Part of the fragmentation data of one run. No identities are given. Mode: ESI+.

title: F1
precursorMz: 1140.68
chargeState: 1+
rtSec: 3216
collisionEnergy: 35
x: [1010.66,1053.62,1081.61,1082.70,1083.72,1084.66,1121.63,1122.70,1123.74,1124.73]
relInt: [5,3,100,53,22,5,38,24,10,3]

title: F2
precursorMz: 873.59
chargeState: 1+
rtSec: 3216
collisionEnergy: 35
x: [533.31,534.34,535.34,592.34,593.32,594.34,595.35]
relInt: [52,19,3,16,100,39,8]

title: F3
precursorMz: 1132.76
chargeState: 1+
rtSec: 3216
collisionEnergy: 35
x: [665.20,1043.47,1083.62,1101.44,1102.46]
relInt: [3,5,3,100,5]

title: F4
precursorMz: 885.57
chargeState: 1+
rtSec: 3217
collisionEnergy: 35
x: [547.34,548.41,575.25,579.33,606.41,607.31,608.41,826.67,857.61,858.72]
relInt: [66,16,5,6,9,100,30,3,18,11]

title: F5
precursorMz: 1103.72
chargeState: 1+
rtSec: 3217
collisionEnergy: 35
x: [485.42,486.29,647.30,665.32,666.37,667.39,1043.47,1044.47,1083.64,1084.64]
relInt: [13,12,18,100,37,11,32,21,25,15]

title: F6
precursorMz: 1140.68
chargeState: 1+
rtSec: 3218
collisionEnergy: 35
x: [1010.53,1011.44,1081.65,1082.68,1083.73,1084.71,1121.64,1122.70,1123.74,1124.80]
relInt: [5,4,100,62,25,6,40,26,8,4]

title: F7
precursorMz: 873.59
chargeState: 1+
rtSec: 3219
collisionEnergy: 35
x: [533.31,534.36,535.39,592.34,593.35,594.31,595.32]
relInt: [51,20,4,14,100,33,8]

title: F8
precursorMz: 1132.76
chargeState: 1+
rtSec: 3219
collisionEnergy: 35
x: [665.31,1043.46,1101.46,1102.43]
relInt: [3,5,100,6]

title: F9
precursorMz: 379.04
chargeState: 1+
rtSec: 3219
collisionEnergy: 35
x: [310.00,311.10,312.05]
relInt: [100,14,26]

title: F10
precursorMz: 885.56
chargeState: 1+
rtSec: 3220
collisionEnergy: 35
x: [547.26,548.32,575.24,579.37,580.46,607.30,608.33,825.65,857.67,858.69]
relInt: [60,21,6,9,2,100,27,2,16,9]

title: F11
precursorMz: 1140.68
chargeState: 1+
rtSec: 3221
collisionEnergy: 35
x: [1010.53,1053.77,1054.84,1081.62,1082.64,1083.70,1084.66,1121.68,1122.70,1123.71]
relInt: [4,3,3,100,54,22,4,39,21,10]

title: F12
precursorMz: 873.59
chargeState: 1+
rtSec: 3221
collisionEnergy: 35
x: [533.38,534.38,535.46,561.38,592.43,593.36,594.36,595.39]
relInt: [55,21,4,2,23,100,40,8]

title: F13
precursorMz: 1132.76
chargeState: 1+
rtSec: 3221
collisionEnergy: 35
x: [665.27,892.53,1043.34,1083.78,1101.45,1102.52]
relInt: [3,2,6,3,100,2]

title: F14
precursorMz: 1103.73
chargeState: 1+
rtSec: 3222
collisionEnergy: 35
x: [485.38,486.34,647.48,665.38,666.36,892.49,1043.53,1044.59,1083.78,1084.74]
relInt: [12,14,25,100,36,12,33,16,27,12]

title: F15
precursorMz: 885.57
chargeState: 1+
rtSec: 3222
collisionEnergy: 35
x: [547.29,548.31,575.27,579.27,607.28,608.31,825.64,857.61,858.58]
relInt: [58,20,3,7,100,32,2,15,6]

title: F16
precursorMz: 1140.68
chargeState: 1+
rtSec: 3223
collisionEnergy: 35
x: [1010.57,1053.58,1081.62,1082.63,1083.65,1084.71,1111.73,1121.69,1122.64,1123.71]
relInt: [5,3,100,58,22,6,3,38,23,9]

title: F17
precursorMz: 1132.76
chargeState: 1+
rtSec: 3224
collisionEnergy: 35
x: [1043.25,1101.47,1102.49]
relInt: [3,100,5]

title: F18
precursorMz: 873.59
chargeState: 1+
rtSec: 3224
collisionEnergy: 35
x: [533.35,534.33,535.40,592.48,593.42,594.37,595.37]
relInt: [54,20,5,24,100,37,7]

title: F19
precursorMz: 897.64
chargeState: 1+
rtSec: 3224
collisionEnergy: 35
x: [301.30,432.33,613.38,649.54,659.11,767.60,811.60,843.42,869.66,879.57]
relInt: [65,77,82,65,100,80,71,90,99,79]

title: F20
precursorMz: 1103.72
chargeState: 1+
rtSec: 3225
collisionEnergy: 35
x: [485.34,647.36,665.30,666.37,667.35,892.41,1043.44,1044.54,1083.66,1084.69]
relInt: [15,16,100,35,11,14,33,22,22,15]

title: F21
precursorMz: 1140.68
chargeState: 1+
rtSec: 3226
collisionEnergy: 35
x: [1010.62,1011.72,1081.63,1082.66,1083.68,1084.69,1111.65,1121.66,1122.60,1123.67]
relInt: [5,3,100,60,20,8,3,41,24,9]

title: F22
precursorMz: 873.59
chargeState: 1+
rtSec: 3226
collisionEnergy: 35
x: [533.34,534.39,535.36,561.32,592.44,593.35,594.36,595.40]
relInt: [56,21,5,2,25,100,41,7]

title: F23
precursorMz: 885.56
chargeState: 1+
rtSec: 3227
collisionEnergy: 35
x: [547.30,548.34,575.49,579.29,580.36,607.27,608.37,825.64,857.65,858.71]
relInt: [70,18,2,5,3,100,32,4,15,8]

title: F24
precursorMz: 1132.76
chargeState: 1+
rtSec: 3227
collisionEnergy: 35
x: [665.14,1101.44,1102.63]
relInt: [2,100,7]

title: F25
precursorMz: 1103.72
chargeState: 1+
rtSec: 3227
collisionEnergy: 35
x: [485.36,486.29,647.35,665.32,666.37,892.38,1043.45,1044.50,1083.59,1084.68]
relInt: [14,14,26,100,39,14,45,20,29,15]

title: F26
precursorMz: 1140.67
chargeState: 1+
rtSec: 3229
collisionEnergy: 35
x: [1010.65,1053.61,1081.63,1082.65,1083.66,1084.79,1121.72,1122.65,1123.75,1124.76]
relInt: [4,4,100,57,23,4,35,18,7,3]

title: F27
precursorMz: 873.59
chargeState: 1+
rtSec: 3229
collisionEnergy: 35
x: [533.34,534.36,535.38,592.45,593.35,594.34,595.45]
relInt: [59,21,6,22,100,39,8]

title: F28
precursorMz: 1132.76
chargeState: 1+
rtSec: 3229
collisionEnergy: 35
x: [665.27,1043.62,1101.41,1102.51]
relInt: [3,4,100,6]

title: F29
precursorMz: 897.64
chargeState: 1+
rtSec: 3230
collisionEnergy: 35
x: [369.40,376.75,493.49,607.45,724.49,726.34,768.77,840.64,864.73,877.57]
relInt: [34,37,44,38,36,32,100,47,31,49]

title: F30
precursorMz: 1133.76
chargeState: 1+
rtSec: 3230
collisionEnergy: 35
x: [1043.94,1101.44,1102.48]
relInt: [2,100,45]

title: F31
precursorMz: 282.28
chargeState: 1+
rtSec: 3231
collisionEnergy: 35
x: [95.07,135.20,149.17,163.17,177.29,184.32,247.29,248.39,265.25,266.35]
relInt: [6,8,8,8,7,5,90,16,100,19]

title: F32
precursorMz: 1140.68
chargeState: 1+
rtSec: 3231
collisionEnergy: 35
x: [1010.61,1011.67,1081.68,1082.68,1083.70,1084.78,1111.59,1121.70,1122.71,1123.65]
relInt: [6,3,100,52,26,5,3,35,18,10]

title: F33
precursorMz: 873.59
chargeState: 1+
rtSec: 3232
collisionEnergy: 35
x: [533.36,534.37,535.35,592.50,593.42,594.39,595.38]
relInt: [58,22,4,24,100,41,8]

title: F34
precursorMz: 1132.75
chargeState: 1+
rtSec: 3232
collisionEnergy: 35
x: [665.41,1043.49,1083.60,1101.47,1102.51]
relInt: [3,7,2,100,3]

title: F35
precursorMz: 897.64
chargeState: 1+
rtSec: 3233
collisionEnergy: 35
x: [462.43,541.22,570.98,620.40,666.39,672.58,767.65,848.46,877.55,879.11]
relInt: [98,59,59,47,44,69,100,47,50,49]

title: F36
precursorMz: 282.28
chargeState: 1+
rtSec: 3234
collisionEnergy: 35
x: [95.11,109.14,135.09,149.10,163.27,177.31,247.30,248.34,265.26,266.30]
relInt: [6,7,7,11,8,6,89,14,100,15]

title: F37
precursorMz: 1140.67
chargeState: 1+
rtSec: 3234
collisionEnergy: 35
x: [1010.59,1053.70,1081.62,1082.62,1083.61,1084.68,1121.70,1122.71,1123.64,1124.71]
relInt: [5,5,100,50,22,5,38,20,10,3]

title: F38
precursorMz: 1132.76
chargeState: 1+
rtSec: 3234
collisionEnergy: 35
x: [665.31,1043.53,1101.38,1102.44]
relInt: [4,4,100,4]

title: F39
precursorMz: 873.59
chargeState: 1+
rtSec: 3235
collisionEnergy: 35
x: [533.37,534.36,535.43,592.51,593.42,594.33,595.30]
relInt: [52,23,5,20,100,38,8]

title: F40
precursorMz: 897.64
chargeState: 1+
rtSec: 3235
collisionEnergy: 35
x: [379.87,518.40,595.39,621.15,669.10,672.46,767.58,768.36,784.01,811.32]
relInt: [31,33,25,28,56,24,100,46,47,26]

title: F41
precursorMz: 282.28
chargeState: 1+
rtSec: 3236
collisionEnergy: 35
x: [95.08,135.08,149.18,163.15,177.16,212.17,247.27,248.37,265.22,266.33]
relInt: [6,9,11,11,6,6,93,18,100,19]

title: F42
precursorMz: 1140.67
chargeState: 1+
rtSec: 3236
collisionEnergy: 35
x: [1010.52,1011.74,1053.61,1081.66,1082.63,1083.64,1084.70,1121.66,1122.75,1123.72]
relInt: [3,4,5,100,60,27,6,41,22,9]

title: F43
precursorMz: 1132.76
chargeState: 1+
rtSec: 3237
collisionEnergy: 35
x: [1043.49,1101.46,1102.53]
relInt: [5,100,3]

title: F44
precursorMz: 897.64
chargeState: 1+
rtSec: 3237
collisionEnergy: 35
x: [283.12,444.32,578.46,647.60,676.59,767.69,829.58,843.43,846.77,879.78]
relInt: [38,38,36,36,55,100,52,60,37,58]

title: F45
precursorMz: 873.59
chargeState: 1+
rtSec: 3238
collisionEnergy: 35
x: [533.34,534.35,535.36,592.34,593.34,594.34,595.34]
relInt: [53,20,5,14,100,36,8]

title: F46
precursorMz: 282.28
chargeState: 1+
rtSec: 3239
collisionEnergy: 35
x: [135.23,149.26,163.22,170.24,177.30,184.31,247.26,248.27,265.28,266.38]
relInt: [6,12,8,7,6,6,96,17,100,17]

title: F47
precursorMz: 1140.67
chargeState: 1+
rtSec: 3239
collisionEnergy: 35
x: [1010.74,1053.56,1081.65,1082.67,1083.68,1084.67,1121.67,1122.70,1123.69,1124.72]
relInt: [6,5,100,57,25,5,41,22,9,3]

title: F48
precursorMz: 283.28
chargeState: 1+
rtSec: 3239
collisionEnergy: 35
x: [135.19,149.25,151.19,163.17,177.24,226.27,247.29,248.38,265.22,266.24]
relInt: [9,10,5,7,6,6,88,13,100,16]

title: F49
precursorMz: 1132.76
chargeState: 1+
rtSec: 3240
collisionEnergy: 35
x: [665.34,1043.60,1101.42,1102.49]
relInt: [4,2,100,5]

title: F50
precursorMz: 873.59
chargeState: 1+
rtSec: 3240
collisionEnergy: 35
x: [533.35,534.33,535.44,561.33,592.46,593.35,594.37,595.45]
relInt: [59,26,5,2,25,100,37,7]

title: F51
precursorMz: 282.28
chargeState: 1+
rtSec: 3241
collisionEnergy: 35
x: [109.19,135.14,149.20,163.22,177.27,191.18,247.23,248.25,265.24,266.26]
relInt: [5,7,9,8,6,6,84,14,100,19]

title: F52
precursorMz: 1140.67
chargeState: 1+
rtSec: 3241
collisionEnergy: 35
x: [1010.52,1054.59,1081.66,1082.70,1083.64,1084.66,1121.68,1122.67,1123.73,1124.73]
relInt: [3,3,100,64,22,8,36,23,11,5]

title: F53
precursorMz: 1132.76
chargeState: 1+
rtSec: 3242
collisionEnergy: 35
x: [1043.62,1083.69,1101.43,1102.27]
relInt: [4,2,100,3]

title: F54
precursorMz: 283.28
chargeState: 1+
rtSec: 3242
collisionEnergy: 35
x: [109.18,135.07,149.16,163.21,177.13,212.26,247.28,248.32,265.24,266.28]
relInt: [5,7,10,8,6,5,82,16,100,17]

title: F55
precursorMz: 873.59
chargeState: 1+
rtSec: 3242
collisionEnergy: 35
x: [533.37,534.38,535.37,561.40,592.44,593.36,594.36,595.40]
relInt: [54,22,4,3,21,100,36,8]

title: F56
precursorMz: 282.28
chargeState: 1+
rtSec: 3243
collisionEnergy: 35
x: [95.20,135.23,149.24,163.17,177.20,198.26,247.33,248.39,265.24,266.41]
relInt: [7,9,8,10,6,6,78,16,100,16]

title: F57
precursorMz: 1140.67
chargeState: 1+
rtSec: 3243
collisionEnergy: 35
x: [1010.51,1053.66,1081.63,1082.64,1083.70,1084.76,1111.73,1121.67,1122.68,1123.63]
relInt: [4,5,100,61,22,6,3,38,19,9]

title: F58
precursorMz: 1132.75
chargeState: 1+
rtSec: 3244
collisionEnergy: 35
x: [665.38,1043.54,1101.47,1102.47]
relInt: [6,7,100,5]

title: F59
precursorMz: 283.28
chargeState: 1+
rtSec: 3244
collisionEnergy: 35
x: [109.13,135.20,149.21,163.19,198.32,212.24,247.31,248.34,265.24,266.31]
relInt: [6,7,11,7,7,6,81,18,100,21]

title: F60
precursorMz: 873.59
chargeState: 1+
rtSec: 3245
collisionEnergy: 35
x: [533.38,534.41,535.40,561.32,592.44,593.35,594.35,595.38]
relInt: [59,20,5,3,21,100,39,9]

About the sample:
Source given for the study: Glycine max
MS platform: LTQ-FT (Thermo Fisher Scientific)
This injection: cultivar: Tanbakuro; organism: Glycine max; tissue: green seed
Project: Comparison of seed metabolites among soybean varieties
